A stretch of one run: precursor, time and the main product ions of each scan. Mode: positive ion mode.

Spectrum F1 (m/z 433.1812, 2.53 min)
mz,intensity
191.102,100
301.138,56
233.112,32
287.125,32
433.183,28
203.101,19
397.160,19
415.169,18
305.133,16
269.112,15
136.073,14
302.143,13
86.095,12
120.077,11
215.102,10
174.075,10
175.069,9
187.106,9
217.111,9
129.103,9
263.123,9
116.070,8
132.101,8
192.103,8
234.112,8
245.118,8
343.153,8
70.066,7

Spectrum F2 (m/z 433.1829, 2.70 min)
mz,intensity
189.087,100
261.108,44
299.123,35
151.071,34
190.089,20
287.127,16
317.134,15
305.135,12
215.097,11
377.157,10
262.110,10
120.079,10
207.097,9
415.165,9
152.072,9
136.070,8
249.108,8
359.151,7
86.093,6
99.040,6
300.127,6
306.138,6
110.070,6
177.086,6
235.092,6
288.126,6
191.103,5
254.151,5

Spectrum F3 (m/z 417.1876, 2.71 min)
mz,intensity
191.102,100
301.139,61
217.118,38
327.155,14
302.143,11
192.105,11
241.119,5
218.120,5
417.185,5
399.177,4

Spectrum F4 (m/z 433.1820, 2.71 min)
mz,intensity
189.087,100
151.070,48
299.123,37
86.094,29
261.108,26
129.101,17
136.075,12
173.125,12
317.135,12
262.106,10
120.079,9
178.083,9
191.103,8
207.096,8
84.079,8
177.087,8
228.130,8
195.109,7
72.080,7
183.112,7
305.131,7
295.118,7
240.134,7
289.163,7
306.139,7
116.066,7
110.069,7
187.085,7

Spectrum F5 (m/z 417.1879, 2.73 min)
mz,intensity
191.102,100
301.140,61
217.118,33
327.156,12
192.105,10
302.143,10
399.177,8
241.118,5
289.139,5
417.187,5
218.121,5

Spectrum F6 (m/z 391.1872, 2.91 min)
mz,intensity
391.185,100
273.123,48
84.079,19
274.128,19
136.073,19
291.136,18
120.080,13
245.124,11
229.157,10
86.094,8
129.101,7
257.098,7
161.063,6
115.084,6
198.085,6
227.115,6
228.092,6
212.140,6
178.086,5
357.205,5
130.060,5
177.064,5
198.112,5
197.127,5
374.240,5
132.101,5
70.062,5
114.090,5

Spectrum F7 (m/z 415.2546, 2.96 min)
mz,intensity
89.058,100
133.084,73
86.096,12
177.110,10
159.090,10
129.101,9
136.076,9
290.141,8
120.080,7
90.063,6
87.043,6
274.120,6
84.081,5
116.070,4
201.123,4

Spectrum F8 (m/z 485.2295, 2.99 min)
mz,intensity
423.228,100
429.172,49
295.155,47
180.101,42
129.102,33
424.233,32
136.074,26
350.195,22
363.210,21
467.223,18
86.094,17
294.148,17
244.132,16
430.174,16
116.069,16
408.207,14
351.204,12
316.175,12
257.162,12
84.079,12
157.129,11
298.148,11
296.167,11
409.206,11
483.182,10
110.069,9
282.144,9
131.079,9

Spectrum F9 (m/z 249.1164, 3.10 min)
mz,intensity
150.127,100
189.043,58
145.016,48
163.027,39
233.070,34
161.064,28
139.050,25
207.051,22
100.991,16
126.042,16
249.117,13
227.103,11
118.999,11
181.038,11
151.129,9
205.088,8
152.059,8
183.080,8
171.033,7
160.060,7
101.060,6
217.096,6
190.022,6
225.067,5
131.066,5
107.007,5
174.071,5
190.042,5

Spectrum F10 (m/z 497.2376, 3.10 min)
mz,intensity
495.243,100
437.238,18

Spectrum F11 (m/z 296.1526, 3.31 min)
mz,intensity
233.069,100
145.016,93
189.042,91
207.052,62
277.094,56
163.029,42
251.080,35
174.072,35
89.057,31
234.076,28
161.067,27
84.079,26
218.098,25
153.064,23
94.066,23
205.085,23
134.095,23
146.037,23
175.075,23
279.135,23
104.031,21
259.084,21
249.110,20
146.024,19
117.040,18
165.027,18
181.109,18
100.993,17

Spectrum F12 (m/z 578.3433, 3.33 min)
mz,intensity
103.038,100
525.294,87
133.085,62
89.059,28
177.111,26
147.064,23
131.069,13
87.044,12
561.314,10
191.090,8
163.096,8
235.117,8
175.095,7
207.122,7
221.137,7
90.063,6
120.081,6
104.041,6
526.289,5
578.336,4
121.085,4
180.098,4
562.316,4

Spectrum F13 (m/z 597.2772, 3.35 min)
mz,intensity
597.278,100
539.273,19
171.113,18
242.150,14
143.118,9
180.103,5
540.274,4
133.085,4
313.226,4
299.173,4
341.219,4
120.081,3
228.136,3
134.086,3
483.334,3
86.096,2
211.183,2
315.155,2
89.058,2
177.111,2
136.074,2
135.089,2
129.102,2
511.330,2
398.246,2
203.137,1
315.657,1
260.163,1

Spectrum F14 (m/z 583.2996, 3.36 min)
mz,intensity
583.298,100
315.159,23
120.079,17
180.102,16
136.075,15
315.657,14
129.100,13
86.095,12
110.070,11
70.065,10
215.142,9
173.127,9
262.082,8
318.162,8
84.078,8
272.160,7
259.110,7
143.117,7
525.285,7
231.110,7
216.144,6
159.092,6
228.135,6
254.148,6
166.088,6
169.098,6
193.101,6
581.284,5

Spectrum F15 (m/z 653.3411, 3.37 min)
mz,intensity
615.321,100
133.085,54
89.059,32
635.328,29
616.327,24
195.062,18
177.113,16
315.158,16
653.338,15
193.064,13
180.102,12
221.134,9
439.219,8
136.074,8
219.080,8
591.367,8
134.088,7
70.065,6
347.180,6
636.322,6
116.069,6
87.043,6
527.270,6
651.277,6
571.294,5
613.343,5
617.321,5
307.133,5

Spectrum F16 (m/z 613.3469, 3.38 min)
mz,intensity
613.348,100
613.677,2
613.765,1

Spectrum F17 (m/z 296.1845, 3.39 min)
mz,intensity
89.059,100
73.028,59
133.086,33
253.083,22
211.075,17
102.067,13
277.086,13
212.076,11
80.055,10
87.044,10
177.112,8
120.081,8
180.104,7
267.101,7
93.068,6
121.029,6
90.062,6
221.095,5
222.106,5
251.110,5
174.066,4
294.144,4
146.056,4
249.094,4
121.084,4
259.079,4

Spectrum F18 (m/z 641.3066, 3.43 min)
mz,intensity
641.306,100
583.301,13
584.305,3
133.086,3
180.102,2
134.088,1
86.096,1
164.070,1
585.310,1
525.294,1
136.076,1
178.115,1
89.061,1
120.080,1
135.091,1
177.107,1
129.101,1
639.342,1

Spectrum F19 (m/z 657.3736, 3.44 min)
mz,intensity
657.375,100
657.716,2
657.807,1

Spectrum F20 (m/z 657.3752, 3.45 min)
mz,intensity
657.376,100
133.085,1

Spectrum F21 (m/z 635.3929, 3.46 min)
mz,intensity
133.086,100
89.059,72
177.112,33
87.044,9
134.089,7
131.070,7
175.097,5
221.139,4

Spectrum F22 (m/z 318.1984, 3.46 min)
mz,intensity
89.059,100
133.086,65
73.028,62
177.112,16
87.044,13
102.067,12
80.055,10
90.061,7
134.088,5
124.081,5

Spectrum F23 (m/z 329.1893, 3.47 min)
mz,intensity
89.059,100
133.086,54
177.111,31
131.067,9
90.063,9
217.103,7
73.028,7
287.149,6
221.139,6
87.045,6
144.075,6
173.078,5

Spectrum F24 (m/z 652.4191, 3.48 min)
mz,intensity
133.086,100
89.059,71
177.112,39
103.039,25
635.391,17
87.043,10
131.070,9
652.419,7
134.089,7
221.139,7
175.097,6
636.395,5
147.064,4

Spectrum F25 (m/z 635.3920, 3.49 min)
mz,intensity
89.060,100
133.086,83
177.113,46
180.103,24
134.089,12
120.081,12
175.097,11
633.261,11
129.102,10
201.123,9
189.088,9
136.075,9
116.071,9
181.099,7
87.044,7
215.137,7
156.076,7
325.156,7
187.089,6
159.093,6
190.088,6
303.165,6
633.327,6
130.049,6
471.272,6
130.086,6
227.116,6
335.191,6

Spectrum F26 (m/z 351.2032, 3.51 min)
mz,intensity
89.059,100
133.086,72
177.112,36
144.076,8
87.044,7
221.139,6
90.063,6
134.089,5
331.175,5
73.028,4

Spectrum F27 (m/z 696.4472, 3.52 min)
mz,intensity
133.086,100
89.059,50
177.112,46
679.420,24
696.446,16
221.139,10
680.423,9
134.089,8
359.186,8
175.097,7
87.044,7
131.070,7
265.166,5
178.116,5

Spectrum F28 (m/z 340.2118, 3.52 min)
mz,intensity
89.059,100
133.086,51
73.028,39
102.067,14
80.054,12
87.044,11
177.112,9
124.081,7
90.063,5

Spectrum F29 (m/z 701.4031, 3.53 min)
mz,intensity
701.404,100
701.757,1
701.850,1

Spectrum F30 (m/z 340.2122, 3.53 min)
mz,intensity
89.059,100
133.086,47
73.028,40
102.067,15
177.113,12
87.044,10
80.054,10
124.080,7
90.063,6

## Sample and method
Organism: Homo sapiens
MS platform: maXis
Preparation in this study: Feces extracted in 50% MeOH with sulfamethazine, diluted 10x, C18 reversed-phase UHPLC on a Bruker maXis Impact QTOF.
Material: feces
Treatment: no buffer
Clinical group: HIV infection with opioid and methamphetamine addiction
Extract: 50% methanol
Method: C18 RP-UHPLC, Bruker maXis Impact
Data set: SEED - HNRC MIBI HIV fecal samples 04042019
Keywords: CMI, SEED, HIV, fecal, Human
